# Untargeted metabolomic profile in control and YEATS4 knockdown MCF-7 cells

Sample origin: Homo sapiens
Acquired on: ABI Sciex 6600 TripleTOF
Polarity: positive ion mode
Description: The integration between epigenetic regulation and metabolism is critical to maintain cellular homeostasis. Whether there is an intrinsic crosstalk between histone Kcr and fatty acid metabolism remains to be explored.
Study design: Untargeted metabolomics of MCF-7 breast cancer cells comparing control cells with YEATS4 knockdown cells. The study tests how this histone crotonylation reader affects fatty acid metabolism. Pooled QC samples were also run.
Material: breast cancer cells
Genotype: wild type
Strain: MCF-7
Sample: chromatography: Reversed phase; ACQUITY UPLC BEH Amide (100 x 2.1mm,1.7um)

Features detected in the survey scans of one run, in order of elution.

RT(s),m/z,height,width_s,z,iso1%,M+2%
224,210.996,5.2e3,17,1,7,-
224,230.128,3.6e3,8,-,-,-
224,98.074,1.7e3,44,-,-,-
224,301.019,1.7e3,18,-,-,-
224,497.292,1.5e3,5,-,-,-
224,505.004,1.5e3,12,-,-,-
224,287.990,1.2e3,4,-,-,-
224,257.084,1.1e4,4,1,16,-
224,311.269,7.4e3,3,-,-,-
224,601.359,4.2e3,3,-,-,-
224,274.985,2.3e3,39,-,-,-
224,429.013,2.0e3,8,-,-,-
224,310.213,1.7e3,25,-,-,-
224,553.298,1.4e3,3,-,-,-
224,519.041,1.4e3,5,1,32,22
224,352.201,1.2e3,8,-,-,-
225,150.082,1.1e4,6,-,-,-
225,583.348,7.9e3,3,-,-,-
225,639.308,1.8e3,3,-,-,-
225,233.161,1.6e3,5,-,-,-
225,623.345,1.4e3,3,-,-,-
225,301.152,1.2e3,12,-,-,-
225,282.060,6.3e3,3,-,-,-
225,229.163,4.0e3,7,-,-,-
225,302.156,3.2e3,5,-,-,-
225,208.177,2.2e3,29,-,-,-
225,74.098,1.3e3,6,-,-,-
225,342.074,1.3e3,3,-,-,-
225,137.069,1.2e3,11,-,-,-
226,581.331,4.2e3,3,1,30,-
226,158.122,4.1e3,3,-,-,-
226,599.344,2.8e3,3,-,-,-
226,176.043,2.2e3,7,-,-,-
226,268.114,2.0e3,10,-,-,-
226,274.173,1.3e3,4,-,-,-
228,152.075,2.7e3,9,-,-,-
228,399.004,2.2e3,13,-,-,-
229,555.314,4.1e3,3,1,26,-
229,573.326,2.7e3,3,-,-,-
230,553.299,1.6e3,3,-,-,-
230,326.158,1.6e3,4,1,22,-
230,72.082,1.2e3,11,-,-,-
230,571.309,1.2e3,3,-,-,-
231,286.986,1.0e4,13,1,8,-
231,197.135,2.6e3,4,-,-,-
231,368.993,2.3e3,13,1,14,-
231,444.981,2.3e3,11,1,15,-
231,102.971,1.7e3,8,-,-,-
231,474.992,1.7e3,13,-,-,-
232,214.961,3.2e3,8,1,6,-
232,185.087,1.5e3,3,-,-,-
233,104.110,7.1e3,9,-,-,-
233,118.089,3.8e3,8,-,-,-
233,159.001,3.5e3,16,-,-,-
233,338.980,2.8e3,8,1,10,-
233,414.970,2.2e3,7,1,19,-
233,124.028,7.0e3,7,-,-,-
234,216.113,1.7e3,4,-,-,-
234,337.181,1.6e3,6,-,-,-
234,253.126,1.4e3,4,-,-,-
234,608.345,1.2e3,3,-,-,-
235,191.093,7.6e3,3,-,-,-
236,91.056,1.3e4,3,-,-,-
236,107.052,1.2e4,3,-,-,-
236,79.056,1.1e4,4,-,-,-
236,391.110,8.8e3,5,-,-,-
236,245.068,8.6e3,5,-,-,-
236,534.213,8.1e3,4,1,26,-
236,102.049,7.9e3,4,-,-,-
236,307.155,6.9e3,2,-,-,-
236,93.072,6.4e3,4,-,-,-
236,286.584,6.3e3,4,-,-,-
236,119.076,5.9e3,4,-,-,-
236,119.723,5.2e3,4,-,-,-
236,388.102,3.6e3,3,-,-,-
236,467.098,3.4e3,5,1,48,-
236,387.103,3.4e3,5,-,-,-
236,373.120,2.8e3,5,-,-,-
236,282.036,2.8e3,7,-,-,-
236,776.257,2.7e3,3,-,-,-
236,229.091,2.6e3,7,-,-,-
236,105.073,2.3e3,4,-,-,-
236,556.185,2.1e3,4,-,-,-
236,591.669,2.1e3,3,-,-,-
236,346.057,1.9e3,3,-,-,-
236,482.159,1.7e3,3,-,-,-
236,220.116,1.5e3,23,-,-,-
236,361.140,1.2e3,3,-,-,-
236,248.087,9.6e3,4,-,-,-
236,611.174,9.5e3,3,-,-,-
236,170.065,7.9e3,4,-,-,-
236,447.151,7.8e3,3,-,-,-
236,117.060,7.2e3,3,-,-,-
236,650.184,6.1e3,3,-,-,-
236,130.069,5.3e3,3,-,-,-
236,143.077,4.1e3,4,-,-,-
236,115.057,3.8e3,3,-,-,-
236,353.148,3.7e3,5,-,-,-
236,430.121,3.7e3,5,-,-,-
236,148.080,3.1e3,5,-,-,-
